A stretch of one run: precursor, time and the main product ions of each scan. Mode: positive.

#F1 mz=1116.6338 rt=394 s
MZ	Abund
104.108	0.033
133.091	0.031
155.011	0.033
184.071	0.417
185.075	0.068
311.240	0.035
385.276	0.119
386.277	0.055
412.165	0.042
454.299	0.047
496.235	0.036
496.338	1.000
497.339	0.291
498.341	0.098
518.317	0.131
519.307	0.032
545.330	0.044
546.248	0.050
546.353	0.201
547.364	0.046
552.274	0.043
568.265	0.105
568.335	0.095
569.272	0.036
569.345	0.035
570.279	0.197
570.351	0.156
571.289	0.047
571.355	0.114
592.339	0.048
593.330	0.045
664.343	0.059
665.259	0.119
665.339	0.045
1113.707	0.033
1114.685	0.039

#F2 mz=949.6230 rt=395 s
MZ	Abund
104.109	0.084
184.074	0.116
478.328	0.027
496.338	1.000
497.340	0.301
498.340	0.042
518.318	0.053

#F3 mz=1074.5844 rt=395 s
MZ	Abund
104.107	0.207
179.079	0.048
184.071	0.111
216.067	0.068
221.131	0.047
313.267	0.152
361.266	0.081
436.282	0.104
454.287	0.621
455.294	0.128
496.338	1.000
497.335	0.233
498.340	0.062
498.553	0.055
501.333	0.051
504.319	0.047
518.319	0.583
519.321	0.137
520.316	0.108
568.340	0.101
570.350	0.052
570.382	0.051
600.441	0.046
1047.588	0.069
1072.630	0.068

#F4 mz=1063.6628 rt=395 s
MZ	Abund
104.108	0.140
184.075	0.060
459.246	0.046
478.327	0.023
496.338	1.000
497.342	0.216
498.345	0.036
518.253	0.031
518.319	0.499
519.323	0.142
520.333	0.045
568.334	0.169
569.340	0.030
570.355	0.095
571.358	0.033
1063.667	0.077

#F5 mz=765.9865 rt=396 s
MZ	Abund
104.108	0.252
184.074	0.061
459.215	0.028
459.252	0.080
460.254	0.035
496.340	0.038
497.348	0.025
518.318	1.000
519.323	0.234
520.326	0.043

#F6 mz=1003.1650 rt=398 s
MZ	Abund
104.109	0.237
184.073	0.070
422.195	0.051
454.287	0.070
496.333	1.000
497.244	0.048
497.343	0.439
498.342	0.107
510.350	0.068
518.322	0.474
519.332	0.146
520.330	0.113
546.295	0.092
546.357	0.140
547.349	0.167
636.412	0.052
991.574	0.064
991.678	0.563
992.687	0.335
993.660	0.083
993.711	0.078
994.659	0.049

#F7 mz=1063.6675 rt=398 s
MZ	Abund
104.108	0.181
184.074	0.103
459.248	0.110
496.337	0.796
497.340	0.262
498.350	0.041
509.266	0.065
518.319	1.000
519.323	0.242
520.324	0.042
522.360	0.025
546.355	0.065
568.337	0.534
569.338	0.187
570.352	0.096
571.350	0.023
1063.673	0.211

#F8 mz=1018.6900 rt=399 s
MZ	Abund
104.107	0.258
184.033	0.022
184.073	0.983
185.074	0.057
459.245	0.097
460.249	0.078
478.323	0.046
496.337	1.000
497.342	0.302
498.344	0.063
504.345	0.030
510.347	0.032
518.321	0.576
519.322	0.465
520.326	0.176
521.339	0.042
522.352	0.917
523.355	0.244
524.354	0.078
544.332	0.044
568.325	0.026
625.440	0.034
626.448	0.021
1013.652	0.046
1014.666	0.129
1015.662	0.087
1016.653	0.027
1018.697	0.229

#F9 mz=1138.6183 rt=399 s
MZ	Abund
104.108	0.096
184.072	0.112
459.244	0.045
496.336	0.189
497.337	0.065
518.318	1.000
519.322	0.275
520.330	0.068
522.354	0.128
544.330	0.031
546.346	0.066
568.330	0.073
571.351	0.028

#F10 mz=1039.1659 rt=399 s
MZ	Abund
104.108	0.118
184.073	0.240
185.072	0.021
459.242	0.043
478.326	0.024
485.266	0.050
496.337	1.000
497.342	0.214
498.340	0.022
518.320	0.618
519.323	0.130
520.330	0.050
522.354	0.054
544.338	0.339
545.285	0.023
545.336	0.113
546.353	0.466
547.355	0.114
560.370	0.036
568.323	0.025
568.353	0.022
569.347	0.021
649.456	0.023
1013.668	0.021

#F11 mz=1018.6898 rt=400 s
MZ	Abund
86.096	0.031
104.109	0.233
105.112	0.074
136.082	0.026
155.010	0.028
184.073	1.000
185.077	0.026
198.094	0.022
201.124	0.021
258.114	0.022
442.142	0.026
454.288	0.022
459.241	0.050
460.257	0.032
461.269	0.022
478.330	0.025
479.329	0.021
496.335	0.993
497.337	0.250
498.338	0.083
504.333	0.039
518.319	0.597
519.322	0.263
520.332	0.083
522.286	0.064
522.350	0.706
523.357	0.176
524.357	0.034
544.339	0.137
545.320	0.021
625.451	0.030
626.449	0.036
1014.650	0.062
1015.662	0.063
1016.729	0.031
1018.688	0.235

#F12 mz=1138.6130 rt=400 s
MZ	Abund
104.108	0.222
184.074	0.128
185.075	0.026
459.238	0.044
496.341	0.184
497.335	0.037
518.253	0.044
518.317	1.000
519.324	0.235
520.330	0.043
522.353	0.349
523.357	0.105
524.353	0.026
544.260	0.026
544.341	0.054
545.339	0.031
546.358	0.061
568.327	0.091
569.342	0.036

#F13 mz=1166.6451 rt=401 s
MZ	Abund
104.110	0.192
130.072	0.053
146.981	0.045
185.082	0.051
357.145	0.038
363.286	0.041
485.277	0.040
496.338	0.140
518.319	0.179
519.328	0.110
522.355	0.141
523.352	0.041
528.266	0.165
529.270	0.062
544.336	1.000
545.236	0.050
545.294	0.054
545.341	0.339
546.277	0.302
546.352	0.630
547.297	0.050
547.346	0.120
548.291	0.050
548.348	0.045
548.391	0.050
549.337	0.039
578.236	0.039
592.343	0.067
673.286	0.044
875.818	0.049
1162.238	0.046

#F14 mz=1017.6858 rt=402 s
MZ	Abund
104.109	0.252
105.111	0.052
171.065	0.054
184.073	1.000
185.076	0.088
217.136	0.055
240.088	0.056
245.091	0.058
427.245	0.060
459.248	0.134
492.985	0.050
496.342	0.974
497.342	0.150
498.349	0.062
518.319	0.743
519.324	0.257
522.349	0.877
523.361	0.354
524.366	0.061
543.832	0.051
544.340	0.239
545.338	0.049
568.337	0.079
656.357	0.066
679.409	0.045
782.503	0.046
907.281	0.048
1013.647	0.151
1014.657	0.095
1015.602	0.053

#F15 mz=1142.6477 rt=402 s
MZ	Abund
104.107	0.118
105.107	0.047
107.090	0.046
184.072	0.551
242.031	0.052
459.246	0.180
496.341	0.207
518.314	0.714
519.323	0.334
520.337	0.119
522.358	1.000
523.364	0.174
524.369	0.054
528.319	0.076
544.334	0.151
545.351	0.111
546.281	0.044
547.349	0.093
568.338	0.078
569.338	0.053
570.336	0.046
615.356	0.050
643.284	0.104
665.274	0.106
1139.534	0.048

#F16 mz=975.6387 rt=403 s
MZ	Abund
104.108	0.210
123.083	0.048
184.073	0.177
400.291	0.043
459.241	0.051
478.325	0.048
496.339	1.000
497.342	0.369
518.335	0.071
522.353	0.050
544.274	0.055
544.334	0.411
545.349	0.098
568.366	0.056
577.531	0.046
619.248	0.044

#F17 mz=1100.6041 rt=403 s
MZ	Abund
86.097	0.040
104.107	0.106
184.071	0.076
339.286	0.141
340.293	0.092
378.888	0.048
462.294	0.100
478.311	0.037
480.306	1.000
481.308	0.154
482.309	0.048
518.326	0.112
522.357	0.081
523.351	0.092
525.353	0.042
544.315	0.075
545.280	0.040
545.337	0.039
545.369	0.039
546.336	0.057
560.291	0.057

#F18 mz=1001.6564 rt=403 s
MZ	Abund
104.108	0.104
120.083	0.024
129.103	0.047
136.078	0.023
184.050	0.022
184.076	0.179
185.077	0.025
187.122	0.029
231.094	0.024
417.250	0.021
459.257	0.042
463.186	0.022
485.260	0.053
496.336	0.049
498.334	0.021
504.345	0.059
518.321	0.096
519.319	0.107
520.332	0.029
522.355	1.000
523.360	0.362
524.289	0.036
524.359	0.034
544.337	0.121
545.335	0.048
546.331	0.032
568.335	0.025
570.368	0.020
592.346	0.030

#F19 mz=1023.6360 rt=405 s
MZ	Abund
86.097	0.033
94.072	0.030
104.107	0.113
140.066	0.034
184.074	0.057
480.315	0.067
481.302	0.030
485.264	0.066
486.269	0.038
496.287	0.041
496.356	0.060
497.344	0.058
498.349	0.031
504.341	0.031
518.338	0.037
519.320	0.033
522.354	0.336
523.350	0.050
524.364	0.046
525.371	0.049
544.258	0.041
544.336	1.000
545.336	0.236
546.346	0.104
547.285	0.038
964.085	0.032
1020.679	0.031

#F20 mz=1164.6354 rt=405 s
MZ	Abund
104.106	0.125
485.259	0.062
486.283	0.027
518.314	0.028
522.349	0.143
523.354	0.025
524.353	0.021
544.337	1.000
545.334	0.225
546.331	0.031
546.363	0.042
547.331	0.021

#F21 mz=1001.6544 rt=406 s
MZ	Abund
104.106	0.072
184.078	0.087
203.125	0.022
223.107	0.021
233.106	0.025
480.341	0.025
482.355	0.045
521.351	0.022
522.285	0.036
522.353	1.000
523.167	0.021
523.359	0.289
524.355	0.067
544.340	0.133
545.338	0.070
546.350	0.020
686.370	0.023

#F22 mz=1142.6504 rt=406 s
MZ	Abund
104.107	0.049
184.074	0.035
518.320	0.020
522.354	1.000
523.357	0.260
524.356	0.064
544.337	0.125
545.342	0.065

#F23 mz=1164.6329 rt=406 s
MZ	Abund
86.097	0.025
104.107	0.103
197.129	0.027
232.140	0.020
363.291	0.022
485.260	0.033
522.351	0.137
523.355	0.060
544.339	1.000
545.339	0.402
546.348	0.089
547.345	0.044
1097.595	0.022

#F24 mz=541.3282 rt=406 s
MZ	Abund
86.099	0.025
104.108	0.461
146.982	0.062
184.074	0.024
339.289	0.042
485.262	1.000
486.268	0.085

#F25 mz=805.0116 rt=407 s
MZ	Abund
104.108	0.126
184.073	0.071
485.260	0.085
522.352	0.045
544.336	1.000
545.337	0.311
546.306	0.030

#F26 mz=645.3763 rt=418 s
MZ	Abund
110.062	0.036
122.064	0.162
124.077	0.051
126.054	0.078
140.069	0.114
141.072	0.037
152.070	0.163
170.082	0.198
176.989	0.061
184.066	0.046
188.092	0.665
190.095	0.047
195.003	0.035
206.096	0.121
220.037	0.217
250.048	0.087
265.002	0.074
276.069	0.044
283.020	0.300
294.071	0.074
341.262	0.071
341.304	1.000
342.311	0.237
361.277	0.042
362.289	0.036
363.288	0.102
364.291	0.036
465.233	0.052
481.229	0.040
483.235	0.040
542.326	0.175
560.332	0.249
561.337	0.103
591.353	0.048
608.358	0.041
643.282	0.113

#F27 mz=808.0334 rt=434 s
MZ	Abund
104.089	0.040
104.109	0.133
105.112	0.037
184.073	1.000
185.074	0.071
287.223	0.037
421.274	0.032
487.275	0.053
488.286	0.053
524.360	0.051
526.331	0.043
546.289	0.041
546.354	0.597
547.350	0.228
548.366	0.101
658.363	0.032
669.336	0.033
749.503	0.033

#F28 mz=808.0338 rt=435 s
MZ	Abund
104.107	0.191
120.081	0.021
126.019	0.023
184.073	0.738
185.076	0.046
341.303	0.023
487.279	0.072
524.371	0.049
544.326	0.022
546.301	0.058
546.352	1.000
547.250	0.028
547.356	0.256
548.356	0.034
549.347	0.021

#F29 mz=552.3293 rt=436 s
MZ	Abund
83.090	0.035
104.106	0.156
105.113	0.103
106.067	0.046
135.005	0.041
146.979	0.035
152.034	0.038
184.073	1.000
185.076	0.070
216.979	0.050
258.034	0.037
288.024	0.038
301.138	0.054
314.030	0.075
329.047	0.052
343.108	0.043
349.241	0.039
352.967	0.033
379.343	0.040
438.056	0.039
463.224	0.035
506.366	0.124
507.365	0.057
521.239	0.042
524.282	0.047
524.377	0.153
525.377	0.100

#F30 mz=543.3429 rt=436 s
MZ	Abund
86.098	0.028
104.108	0.487
146.982	0.071
341.304	0.036
487.278	1.000
488.284	0.066

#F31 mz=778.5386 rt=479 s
MZ	Abund
86.096	0.027
87.085	0.033
133.090	0.060
135.005	0.029
135.082	0.030
146.951	0.028
146.984	0.143
163.147	0.028
169.091	0.035
173.093	0.033
184.073	1.000
185.076	0.123
225.058	0.030
301.121	0.031
337.247	0.037
355.259	0.050
367.201	0.028
387.284	0.028
425.213	0.028
443.250	0.029
465.226	0.051
496.341	0.034
503.240	0.029
574.489	0.029
595.468	0.047
598.496	0.031
599.501	0.084
690.319	0.032
719.461	0.063
721.482	0.035
723.471	0.035
724.509	0.034

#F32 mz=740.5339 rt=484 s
MZ	Abund
98.107	0.048
101.059	0.055
146.986	0.172
159.140	0.071
169.199	0.057
175.034	0.055
184.073	1.000
186.081	0.101
191.125	0.068
270.972	0.050
305.004	0.048
311.264	0.048
492.983	0.055
597.489	0.077
599.504	0.068
681.371	0.052
681.497	0.064

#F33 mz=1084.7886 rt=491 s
MZ	Abund
86.096	0.026
340.296	0.026
373.205	0.064
425.215	0.040
455.122	0.029
697.479	0.110
734.554	0.035
753.588	0.032
754.602	0.045
756.550	1.000
757.551	0.553
758.534	0.117
759.567	0.034

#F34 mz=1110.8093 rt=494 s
MZ	Abund
599.480	0.021
719.468	0.023
723.496	0.072
724.508	0.025
756.552	0.070
757.555	0.038
778.543	0.046
780.552	0.038
781.527	0.025
782.568	1.000
783.572	0.482
784.568	0.125
785.571	0.020

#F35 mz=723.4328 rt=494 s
MZ	Abund
86.097	0.028
120.963	0.023
146.982	0.021
184.073	0.150
185.078	0.038
373.208	1.000
374.215	0.162
398.260	0.021
542.491	0.084
543.484	0.051
666.483	0.063

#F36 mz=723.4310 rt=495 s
MZ	Abund
93.068	0.032
95.086	0.027
124.997	0.028
132.100	0.028
133.086	0.029
135.041	0.027
145.996	0.036
146.980	0.076
147.106	0.034
164.005	0.045
184.074	0.407
185.078	0.077
186.081	0.046
197.027	0.039
222.050	0.029
225.111	0.031
251.089	0.031
333.201	0.038
373.161	0.050
373.211	1.000
374.214	0.211
375.212	0.032
542.489	0.086
543.501	0.036
583.499	0.033
584.280	0.026
666.503	0.053
667.490	0.051
681.482	0.085
723.427	0.031

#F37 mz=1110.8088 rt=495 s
MZ	Abund
157.083	0.049
164.989	0.052
311.187	0.054
479.318	0.050
723.489	0.190
756.570	0.098
757.422	0.058
757.562	0.073
782.570	1.000
783.554	0.441
784.557	0.273
832.532	0.051

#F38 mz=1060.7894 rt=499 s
MZ	Abund
267.116	0.065
665.349	0.057
697.480	0.189
698.467	0.065
753.588	0.065
755.598	0.052
756.552	1.000
757.551	0.518
758.545	0.120
759.563	0.161

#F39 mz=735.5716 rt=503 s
MZ	Abund
184.073	1.000
185.076	0.062
379.280	0.661
380.284	0.160
381.285	0.023

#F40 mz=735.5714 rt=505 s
MZ	Abund
184.073	0.835
185.077	0.055
379.280	1.000
380.283	0.241
381.286	0.038

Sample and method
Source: Mus musculus
Mass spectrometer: maXis 4G
This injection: treatment: glycocholic acid gavage; extract: methanol-water (7:3); material: liver
Title: Bile acids gavage experiment
Accession: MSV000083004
